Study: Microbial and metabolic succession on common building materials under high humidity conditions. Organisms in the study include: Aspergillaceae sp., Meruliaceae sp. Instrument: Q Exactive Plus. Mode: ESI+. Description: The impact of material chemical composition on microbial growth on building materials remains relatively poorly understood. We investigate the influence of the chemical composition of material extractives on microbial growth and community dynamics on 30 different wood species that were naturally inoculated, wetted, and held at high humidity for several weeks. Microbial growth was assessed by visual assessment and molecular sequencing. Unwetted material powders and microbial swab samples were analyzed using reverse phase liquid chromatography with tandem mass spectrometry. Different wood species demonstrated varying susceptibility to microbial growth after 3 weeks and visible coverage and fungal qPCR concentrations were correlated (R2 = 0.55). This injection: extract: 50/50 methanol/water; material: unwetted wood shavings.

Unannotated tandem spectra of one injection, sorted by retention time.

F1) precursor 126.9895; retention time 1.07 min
- >30%: 68.9822 82.0137 84.9596 110.0086
- 5-30%: 56.9651 86.9927 100.0243

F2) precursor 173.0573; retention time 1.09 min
- >30%: 84.9596 110.0086
- 5-30%: 82.0137 128.0191 132.0037
- <5%: 68.9821 114.9874

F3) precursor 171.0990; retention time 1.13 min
- >30%: 84.9596 88.9525 112.0061 171.0990
- 5-30%: 84.0113 111.0094 125.9862 129.0200 130.0166 130.9665 131.0192
- <5%: 69.0696 71.9516 109.9584 110.0085

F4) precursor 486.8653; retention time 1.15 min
- >30%: 90.9766 220.9346 282.9043
- 5-30%: 122.9245 164.0486 195.2509 253.1046 275.9747 350.8907

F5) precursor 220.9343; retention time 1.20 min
- >30%: 90.9765
- 5-30%: 130.0076 133.0368 146.0687 176.0703 193.0972

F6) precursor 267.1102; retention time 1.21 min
- >30%: 177.0912 195.1018 204.1023 250.1072 267.1106
- 5-30%: 98.9840 156.0763 167.0928 174.9001 177.8613 202.8955

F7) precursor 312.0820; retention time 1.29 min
- >30%: 91.0542 149.0233 204.0634 266.0771 312.0785
- 5-30%: 110.0713 180.1021 230.0562 230.0810 232.0720 248.0667 250.0829 276.0616 284.1134 294.0689 294.0985

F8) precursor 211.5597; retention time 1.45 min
- >30%: 165.0739
- 5-30%: 164.0704 166.0758

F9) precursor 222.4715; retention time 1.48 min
- >30%: 149.0230 204.0652
- 5-30%: 175.0626 176.0703 177.0542 205.0684

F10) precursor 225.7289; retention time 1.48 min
- >30%: 179.0894
- 5-30%: 153.0736 162.0629 178.0860 180.0903 181.1050

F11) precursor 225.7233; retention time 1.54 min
- >30%: 179.0894
- 5-30%: 162.0630 178.0860 180.0902 181.1051
- <5%: 153.0735

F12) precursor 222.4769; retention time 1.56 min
- >30%: 149.0231 176.0704 204.0652
- 5-30%: 133.0645 148.0752 175.0631 177.0542 205.0687
- <5%: 161.0594 177.0736

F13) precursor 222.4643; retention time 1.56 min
- >30%: 149.0230 176.0702 204.0652
- 5-30%: 133.0644 148.0753 175.0625 177.0541 177.0733 205.0686

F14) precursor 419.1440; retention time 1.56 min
- >30%: 164.0703 210.0757
- 5-30%: 152.0705 211.0793 224.0915
- <5%: 198.0758

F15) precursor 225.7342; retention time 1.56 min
- >30%: 179.0895
- 5-30%: 153.0737 162.0629 178.0862 180.0903 181.1051

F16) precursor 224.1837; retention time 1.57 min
- >30%: 178.0859
- 5-30%: 152.0703 161.0594 179.0894 180.1015

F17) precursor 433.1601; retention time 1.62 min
- >30%: 210.0759 224.0915
- 5-30%: 164.0704 178.0861 225.0949
- <5%: 180.1017

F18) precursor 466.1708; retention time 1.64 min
- >30%: 176.0704 188.0703 222.0757 234.0757
- 5-30%: 161.0601 178.0862 189.0745 190.0861 194.0819 206.0807 208.0604 223.0795 224.0917 235.0808 252.0861

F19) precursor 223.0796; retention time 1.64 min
- >30%: 178.0859
- 5-30%: 152.0703 161.0594 176.0704 180.1014 223.0792

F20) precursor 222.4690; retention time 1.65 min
- >30%: 176.0704
- 5-30%: 177.0739

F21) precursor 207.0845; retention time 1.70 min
- >30%: 162.0547 188.0703
- 5-30%: 189.0738 207.0844

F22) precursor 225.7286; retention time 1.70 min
- >30%: 179.0895
- 5-30%: 153.0735 162.0630 178.0860 180.0901 181.1051

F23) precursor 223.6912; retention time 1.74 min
- >30%: 178.0861
- 5-30%: 152.0705 161.0595 177.0738 180.1017

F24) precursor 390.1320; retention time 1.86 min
- >30%: 149.0233 222.0763 344.1227
- 5-30%: 176.0707 283.1058 300.1350 326.1105 358.0899
- <5%: 328.1291 372.1128

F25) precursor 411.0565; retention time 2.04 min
- >30%: 189.0201 206.0447 207.0313 307.0469
- 5-30%: 130.9792 178.0503 178.0864 187.0051 205.0163 208.0593 224.0920 255.2296 326.7310

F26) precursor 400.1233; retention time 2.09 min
- >30%: 354.1175
- 5-30%: 208.0610 222.0758 308.1143 355.1223

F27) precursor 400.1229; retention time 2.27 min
- >30%: 354.1172
- 5-30%: 208.0614 222.0757 308.1118 355.1227

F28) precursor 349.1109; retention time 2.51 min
- >30%: 139.0387 245.0809 302.1022
- 5-30%: 123.0432 132.0445 135.0438 150.0549 151.0628 162.0549 164.0710 168.0662 206.0446 208.0607 246.0845 284.0908 303.1057
- <5%: 77.0228 201.0474 288.2199 307.2324

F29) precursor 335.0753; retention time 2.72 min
- >30%: 208.0601 209.0636 210.0654
- 5-30%: 123.0440 162.0543 163.0578 164.0589 211.0681 253.0759 271.0859 275.0420 288.1127 290.0651
- <5%: 269.0814 281.0708 299.0809

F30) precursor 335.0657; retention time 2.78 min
- >30%: 208.0601 209.0635 210.0653
- 5-30%: 123.0438 162.0545 163.0576 164.0590 211.0681 253.0759 271.0862 281.0696 288.1128 290.0655
- <5%: 124.0473
